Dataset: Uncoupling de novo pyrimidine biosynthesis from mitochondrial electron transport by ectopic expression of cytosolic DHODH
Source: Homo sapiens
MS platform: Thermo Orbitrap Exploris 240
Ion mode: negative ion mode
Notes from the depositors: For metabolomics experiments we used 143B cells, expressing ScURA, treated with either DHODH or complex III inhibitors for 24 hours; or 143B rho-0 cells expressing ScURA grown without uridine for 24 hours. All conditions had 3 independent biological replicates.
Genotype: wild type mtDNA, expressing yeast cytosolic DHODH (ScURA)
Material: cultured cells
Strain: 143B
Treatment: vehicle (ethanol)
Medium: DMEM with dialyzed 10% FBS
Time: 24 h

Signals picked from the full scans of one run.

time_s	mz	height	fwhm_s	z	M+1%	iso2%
1057	438.848	2.4e5	28	-	-	-
1058	255.238	1.6e5	9	-	-	-
1058	316.898	1.1e5	6	-	-	-
1059	281.161	1.3e5	8	-	-	-
1059	234.936	1.0e5	11	-	-	-
1060	196.939	1.4e6	30	-	-	-
1060	61.000	5.0e5	7	-	-	-
1060	342.895	2.0e5	23	-	-	-
1060	143.071	1.6e5	6	-	-	-
1061	96.009	1.1e5	6	-	-	-
1063	94.993	2.1e5	5	-	-	-
1063	116.929	1.3e6	4	-	-	-
1063	194.906	7.1e5	5	-	-	-
1063	188.939	2.9e5	3	-	-	-
1063	269.249	1.4e5	7	-	-	-
1064	84.009	2.3e5	24	-	-	-
1067	61.000	5.8e5	4	-	-	-
1067	156.946	4.2e5	17	-	-	-
1069	78.959	1.6e5	18	-	-	-
1072	226.865	3.9e5	8	-	-	-
1072	221.155	1.9e5	14	-	-	-
1072	222.915	1.4e5	17	-	-	-
1074	268.924	1.6e5	6	-	-	-
1076	258.913	6.0e5	72	-	-	-
1076	293.176	2.4e5	36	-	-	-
1076	184.961	2.0e5	11	-	-	-
1078	98.967	2.2e5	15	-	-	-
1078	91.022	7.2e5	134	-	-	-
1078	117.019	1.9e5	18	-	-	-
1080	157.087	1.4e5	8	-	-	-
1081	205.160	5.4e5	15	-	-	-
1081	184.968	1.3e5	18	-	-	-
1082	226.864	4.2e5	12	-	-	-
1082	94.993	1.6e5	15	-	-	-
1082	214.937	1.4e5	14	-	-	-
1083	364.877	2.1e5	25	-	-	-
1083	185.118	1.5e5	13	-	-	-
1084	87.045	1.4e5	23	-	-	-
1089	131.071	1.8e5	8	-	-	-
1090	257.240	1.9e5	8	-	-	-
1090	298.906	1.4e5	11	-	-	-
1091	61.000	6.0e5	6	-	-	-
1091	194.906	4.8e5	5	-	-	-
1091	84.009	1.9e5	10	-	-	-
1091	281.249	1.6e5	6	-	-	-
1092	162.960	4.6e5	33	-	-	-
1092	334.896	3.1e5	12	-	-	-
1092	206.950	2.3e5	9	-	-	-
1093	98.025	3.8e5	14	-	-	-
1094	184.968	1.6e5	14	-	-	-
1094	219.175	1.0e5	8	-	-	-
1095	89.043	1.7e5	16	-	-	-
1096	293.176	2.1e5	11	-	-	-
1098	90.971	1.4e5	10	-	-	-
1099	157.123	2.0e5	19	-	-	-
1100	224.166	2.2e5	31	-	-	-
1100	102.056	1.6e5	14	-	-	-
1101	262.908	1.3e5	10	-	-	-
1102	196.939	7.6e5	4	-	-	-
1103	60.986	5.5e5	12	-	-	-
1103	221.155	1.7e5	23	-	-	-
1103	60.968	1.4e5	7	-	-	-
1104	171.103	2.3e5	28	-	-	-
1104	204.913	1.6e5	11	-	-	-
1106	310.878	1.3e5	9	-	-	-
1107	222.915	1.5e5	9	-	-	-
1107	269.249	1.5e5	7	-	-	-
1108	94.981	6.1e5	135	-	-	-
1109	226.865	3.1e5	12	-	-	-
1109	117.019	2.1e5	34	-	-	-
1110	206.950	1.4e5	11	-	-	-
1111	140.978	2.3e5	64	-	-	-
1111	400.867	1.8e5	9	-	-	-
1113	188.939	3.7e5	8	-	-	-
1113	60.981	2.0e5	15	-	-	-
1116	204.913	2.3e5	17	-	-	-
1117	60.986	7.6e5	11	-	-	-
1117	364.877	1.7e5	10	-	-	-
1117	244.906	2.6e5	24	-	-	-
1117	255.238	2.0e5	25	-	-	-
1118	297.244	2.2e5	33	-	-	-
1118	206.950	1.8e5	9	-	-	-
1119	146.966	1.8e5	19	-	-	-
1120	293.176	2.2e5	36	-	-	-
1121	228.932	7.6e5	42	-	-	-
1121	310.878	1.9e5	6	-	-	-
1121	237.134	1.5e5	24	-	-	-
1121	85.029	1.5e5	22	-	-	-
1121	131.071	1.3e5	7	-	-	-
1122	196.939	5.4e5	15	-	-	-
1122	169.098	1.7e5	8	-	-	-
1127	101.024	2.1e5	20	-	-	-
1128	226.864	4.5e5	13	-	-	-
1128	171.103	1.4e5	6	-	-	-
1129	224.166	2.0e5	21	-	-	-
1132	377.982	1.8e5	12	-	-	-
1133	60.999	6.6e5	6	-	-	-
1133	158.944	1.6e5	5	-	-	-
1134	60.987	6.2e5	5	-	-	-
1134	221.155	1.4e5	6	-	-	-
1135	74.025	1.5e5	10	-	-	-
1136	129.056	1.8e5	7	-	-	-
1138	162.960	5.4e5	48	-	-	-
1138	255.238	2.0e5	19	-	-	-
1139	122.968	3.4e5	23	-	-	-
1139	185.155	1.4e5	8	-	-	-
1140	171.103	2.2e5	19	-	-	-
1141	226.862	5.2e5	33	-	-	-
1141	204.913	2.5e5	23	-	-	-
1141	87.045	1.4e5	9	-	-	-
1142	184.968	1.7e5	17	-	-	-
1143	60.999	5.5e5	3	-	-	-
1143	196.939	2.9e5	13	-	-	-
1144	294.904	2.5e5	27	-	-	-
1144	117.019	2.5e5	14	-	-	-
1144	205.160	2.3e5	5	-	-	-
1144	115.077	1.3e5	14	-	-	-
1145	244.906	3.2e5	11	-	-	-
1146	334.896	3.9e5	27	-	-	-
1146	281.249	1.5e5	10	-	-	-
1147	115.040	2.7e5	5	-	-	-
1147	84.009	2.1e5	72	-	-	-
1151	241.217	1.7e5	11	-	-	-
1151	237.134	1.6e5	14	-	-	-
1152	61.006	2.2e5	49	-	-	-
1153	165.041	1.2e5	12	-	-	-
1154	128.997	1.5e5	14	-	-	-
1156	61.006	1.5e5	14	-	-	-
1158	61.000	5.3e5	6	-	-	-
1158	163.062	3.2e5	36	-	-	-
1159	85.030	1.7e5	15	-	-	-
1159	166.994	1.4e5	9	-	-	-
1160	61.000	7.0e5	6	-	-	-
1160	257.240	2.6e5	14	-	-	-
1160	204.913	2.2e5	12	-	-	-
1160	115.040	1.4e5	5	-	-	-
1161	206.950	3.1e5	15	-	-	-
1161	117.019	1.9e5	9	-	-	-
1163	101.024	2.3e5	33	-	-	-
1163	325.185	1.8e5	7	-	-	-
1163	82.030	1.4e5	8	-	-	-
1164	312.011	3.2e5	57	-	-	-
1165	293.176	2.6e5	10	-	-	-
1165	206.047	2.5e5	19	-	-	-
1165	255.237	1.6e5	7	-	-	-
1167	140.978	2.2e5	55	-	-	-
1168	98.025	3.8e5	19	-	-	-
1168	311.169	1.4e5	15	-	-	-
1169	171.103	2.5e5	58	-	-	-
1169	185.118	1.3e5	13	-	-	-
1173	169.098	1.4e5	11	-	-	-
1174	294.904	1.4e5	6	-	-	-
1176	115.040	1.6e5	14	-	-	-
1176	184.968	1.5e5	14	-	-	-
1177	162.960	4.7e5	43	-	-	-
1178	60.991	7.4e5	4	-	-	-
1178	60.986	5.2e5	7	-	-	-
1178	400.867	3.5e5	9	-	-	-
1178	61.002	2.0e5	7	-	-	-
1180	117.019	1.7e5	15	-	-	-
1180	297.244	1.7e5	13	-	-	-
1182	269.249	1.7e5	10	-	-	-
1182	143.108	1.6e5	12	-	-	-
1183	61.000	7.2e5	8	-	-	-
1184	165.041	1.5e5	16	-	-	-
1186	255.237	2.1e5	18	-	-	-
1190	268.925	1.5e5	8	-	-	-
1190	257.240	1.5e5	15	-	-	-
1191	169.098	1.4e5	9	-	-	-
1193	235.121	3.4e5	18	-	-	-
1193	185.118	1.5e5	9	-	-	-
1194	61.000	4.8e5	11	-	-	-
1194	60.980	1.7e5	5	-	-	-
1197	146.966	2.4e5	9	-	-	-
1198	226.865	3.6e5	6	-	-	-
1198	204.913	2.4e5	47	-	-	-
1198	255.238	2.0e5	8	-	-	-
1198	129.056	1.8e5	19	-	-	-
1199	61.000	7.0e5	15	-	-	-
1199	60.986	6.1e5	16	-	-	-
1199	184.961	2.8e5	20	-	-	-
1199	117.019	2.5e5	16	-	-	-
1199	253.217	1.8e5	18	-	-	-
1200	312.011	2.7e5	20	-	-	-
1200	87.045	2.4e5	10	-	-	-
1200	290.029	1.9e5	12	-	-	-
1201	281.249	2.4e5	24	-	-	-
1201	101.024	2.2e5	71	-	-	-
1202	165.041	1.8e5	40	-	-	-
1202	221.155	1.5e5	18	-	-	-
1203	294.904	2.5e5	57	-	-	-
1204	325.184	2.3e5	15	-	-	-
1204	80.012	1.6e5	13	-	-	-
1205	311.169	2.0e5	33	-	-	-
1205	128.997	1.4e5	21	-	-	-
1205	98.967	1.3e5	10	-	-	-
1208	205.160	1.6e5	7	-	-	-
1210	185.155	1.2e5	13	-	-	-
1211	60.009	2.8e5	20	-	-	-
1211	115.077	1.6e5	12	-	-	-
1211	85.030	1.1e5	6	-	-	-
1213	224.166	1.8e5	16	-	-	-
1215	61.000	6.7e5	12	-	-	-
1216	115.040	2.4e5	8	-	-	-
1216	89.043	2.3e5	53	-	-	-
1218	226.862	5.3e5	50	-	-	-
1218	87.009	2.0e5	15	-	-	-
1219	61.000	5.7e5	6	-	-	-
1219	140.978	2.5e5	13	-	-	-
1220	206.950	2.4e5	33	-	-	-
1221	238.128	1.6e5	10	-	-	-
1224	325.185	2.7e5	15	-	-	-
1225	89.024	3.5e5	20	-	-	-
1225	184.968	1.1e5	6	-	-	-
1226	312.011	2.6e5	14	-	-	-
1226	117.019	2.3e5	21	-	-	-
1231	206.047	2.2e5	40	-	-	-
1233	255.238	2.1e5	22	-	-	-
1233	85.030	1.7e5	10	-	-	-
1233	311.169	1.6e5	5	-	-	-
1235	205.160	2.2e5	24	-	-	-
1235	169.098	2.0e5	13	-	-	-
1236	224.166	1.9e5	12	-	-	-
1237	89.024	2.1e5	16	-	-	-
1237	257.240	2.1e5	14	-	-	-
1238	60.986	6.2e5	11	-	-	-
1238	293.176	2.9e5	71	-	-	-
1238	74.025	1.4e5	7	-	-	-
1238	253.217	1.3e5	9	-	-	-
1239	60.991	8.3e5	7	-	-	-
1239	268.924	2.0e5	8	-	-	-
1240	60.996	9.6e5	4	-	-	-
1241	226.863	5.1e5	34	-	-	-
1241	227.202	3.3e5	24	-	-	-
1241	87.045	1.7e5	10	-	-	-
1242	244.906	2.5e5	26	-	-	-
1242	400.867	2.4e5	26	-	-	-
1242	60.009	2.0e5	10	-	-	-
1244	128.997	2.2e5	11	-	-	-
1244	311.169	1.8e5	14	-	-	-
1245	60.999	6.7e5	14	-	-	-
1245	61.007	1.7e5	9	-	-	-
1245	87.009	1.5e5	10	-	-	-
1246	182.964	6.2e5	95	-	-	-
1246	310.878	1.3e5	17	-	-	-
1248	205.160	2.2e5	8	-	-	-
1248	255.238	1.9e5	13	-	-	-
1248	257.240	1.5e5	16	-	-	-
1250	140.978	2.3e5	37	-	-	-
1251	80.012	2.1e5	22	-	-	-
1252	60.986	5.7e5	4	-	-	-
1254	206.950	2.2e5	10	-	-	-
1254	204.913	2.0e5	44	-	-	-
1254	166.994	1.7e5	4	-	-	-
1255	129.056	1.6e5	17	-	-	-
1255	98.967	1.5e5	20	-	-	-
1257	87.009	1.1e5	9	-	-	-
1259	226.863	5.4e5	22	-	-	-
1259	325.184	2.6e5	35	-	-	-
1260	169.098	2.0e5	8	-	-	-
1261	178.903	1.8e5	16	-	-	-
1262	128.997	2.4e5	13	-	-	-
1263	165.041	2.0e5	18	-	-	-
1263	129.056	1.6e5	8	-	-	-
1263	184.968	1.5e5	12	-	-	-
1264	311.169	1.5e5	8	-	-	-
1265	115.040	2.6e5	15	-	-	-
1265	253.217	2.0e5	22	-	-	-
1269	162.960	4.0e5	28	-	-	-
1269	400.867	2.5e5	12	-	-	-
1271	205.160	2.3e5	14	-	-	-
1271	290.029	2.0e5	33	-	-	-
1272	84.009	2.0e5	15	-	-	-
1273	325.185	2.3e5	15	-	-	-
1274	244.906	2.9e5	17	-	-	-
1277	60.986	6.6e5	7	-	-	-
1279	169.098	2.1e5	41	-	-	-
1279	206.950	1.8e5	21	-	-	-
1279	98.967	1.7e5	8	-	-	-
1280	87.045	2.0e5	14	-	-	-
1280	165.041	1.6e5	8	-	-	-
1281	171.139	3.8e5	17	-	-	-
1281	89.043	2.4e5	43	-	-	-
1281	171.103	2.3e5	60	-	-	-
1282	205.160	2.1e5	23	-	-	-
1285	61.000	6.3e5	8	-	-	-
1287	178.903	2.0e5	14	-	-	-
1288	60.986	5.4e5	11	-	-	-
1288	269.249	1.6e5	9	-	-	-
1289	310.878	1.3e5	11	-	-	-
1290	226.863	5.1e5	39	-	-	-
1290	165.040	1.1e5	5	-	-	-
1292	237.125	9.2e5	211	-	-	-
1294	128.997	1.6e5	7	-	-	-
1295	84.009	2.5e5	24	-	-	-
1295	244.906	1.7e5	11	-	-	-
1296	85.030	2.4e5	13	-	-	-
1296	297.244	1.9e5	7	-	-	-
1297	290.029	1.8e5	22	-	-	-
1297	98.967	1.6e5	13	-	-	-
1298	238.128	1.3e5	19	-	-	-
1299	226.865	3.5e5	11	-	-	-
1300	73.030	5.2e5	146	-	-	-
1300	80.965	3.2e5	60	-	-	-
1300	131.071	1.6e5	6	-	-	-
1301	377.983	1.3e5	11	-	-	-
1303	255.238	1.8e5	7	-	-	-
1303	166.994	1.5e5	7	-	-	-
1304	204.913	1.8e5	18	-	-	-
1305	117.019	2.5e5	44	-	-	-
1305	140.978	2.2e5	34	-	-	-
1305	205.160	1.8e5	5	-	-	-
1306	101.024	2.6e5	32	-	-	-
1306	310.878	1.2e5	8	-	-	-
1309	294.904	2.1e5	50	-	-	-
1310	226.863	5.1e5	20	-	-	-
1311	128.997	1.9e5	5	-	-	-
1313	60.986	6.5e5	12	-	-	-
1313	61.006	2.3e5	10	-	-	-
1313	299.027	1.3e5	11	-	-	-
1314	61.000	6.5e5	12	-	-	-
1314	112.986	5.3e5	7	-	-	-
1316	297.244	1.9e5	14	-	-	-
1317	87.045	1.9e5	12	-	-	-
1317	61.005	2.0e5	42	-	-	-
1317	98.967	1.7e5	7	-	-	-
1320	206.950	1.6e5	11	-	-	-
1320	165.041	1.5e5	10	-	-	-
1320	129.056	1.3e5	8	-	-	-
1322	377.982	1.8e5	17	-	-	-
1324	75.009	5.1e5	37	-	-	-
1324	89.024	3.2e5	22	-	-	-
1325	61.001	3.0e5	6	-	-	-
1326	101.024	1.9e5	49	-	-	-
1328	199.170	3.8e5	77	-	-	-
1329	60.999	5.5e5	7	-	-	-
1329	87.009	1.9e5	25	-	-	-
1332	241.217	1.8e5	6	-	-	-
1333	117.019	2.2e5	17	-	-	-
1334	94.981	6.1e5	177	-	-	-
1335	178.903	2.3e5	26	-	-	-
1335	253.217	1.6e5	15	-	-	-
1336	269.212	3.8e5	41	-	-	-
1336	226.865	3.1e5	12	-	-	-
1337	143.108	1.9e5	10	-	-	-
1337	311.169	1.5e5	13	-	-	-
1338	60.986	6.1e5	15	-	-	-
1339	60.981	2.7e5	25	-	-	-
1339	128.997	2.3e5	9	-	-	-
1340	61.001	2.8e5	7	-	-	-
1340	89.043	1.6e5	21	-	-	-
1341	204.913	2.2e5	10	-	-	-
1342	140.978	1.9e5	12	-	-	-
1343	115.040	2.0e5	56	-	-	-
1344	112.986	4.4e5	21	-	-	-
1344	61.002	3.6e5	9	-	-	-
1344	297.243	2.0e5	11	-	-	-
1345	61.000	6.9e5	9	-	-	-
1345	60.986	5.5e5	6	-	-	-
1345	244.906	2.6e5	16	-	-	-
1345	206.950	1.5e5	8	-	-	-
1346	377.982	1.8e5	5	-	-	-
1347	334.896	1.9e5	12	-	-	-
1347	257.240	1.8e5	19	-	-	-
1348	325.184	1.6e5	13	-	-	-
1348	115.004	1.4e5	11	-	-	-
1349	226.864	4.3e5	5	-	-	-
1349	80.012	1.8e5	8	-	-	-
1353	169.098	2.4e5	28	-	-	-
1354	226.862	4.8e5	8	-	-	-
1355	178.903	2.0e5	13	-	-	-
1355	165.041	1.7e5	34	-	-	-
1356	205.160	2.3e5	27	-	-	-
1356	204.913	1.7e5	14	-	-	-
1357	61.000	5.7e5	9	-	-	-
1357	115.076	1.7e5	11	-	-	-
1357	87.045	1.5e5	14	-	-	-
1358	91.022	6.1e5	31	-	-	-
1358	61.000	4.2e5	4	-	-	-
1358	206.950	1.8e5	22	-	-	-
1360	226.864	4.3e5	11	-	-	-
1360	311.169	1.9e5	11	-	-	-
1361	129.056	1.7e5	6	-	-	-
1362	89.043	2.1e5	15	-	-	-
1363	60.987	7.3e5	14	-	-	-
1363	80.965	3.5e5	36	-	-	-
1364	131.071	1.2e5	14	-	-	-
1366	128.997	2.3e5	21	-	-	-
1368	167.058	1.7e5	11	-	-	-
1369	226.862	5.3e5	15	-	-	-
1370	334.896	1.6e5	13	-	-	-
1370	339.199	1.1e5	6	-	-	-
1371	281.249	2.6e5	23	-	-	-
1371	60.009	2.5e5	12	-	-	-
1371	80.012	1.3e5	9	-	-	-
1372	61.006	1.4e5	8	-	-	-
1372	226.863	4.6e5	9	-	-	-
1373	87.045	2.5e5	6	-	-	-
1375	140.978	2.0e5	15	-	-	-
1376	178.903	1.4e5	8	-	-	-
1376	165.041	1.3e5	5	-	-	-
1377	91.022	5.6e5	9	-	-	-
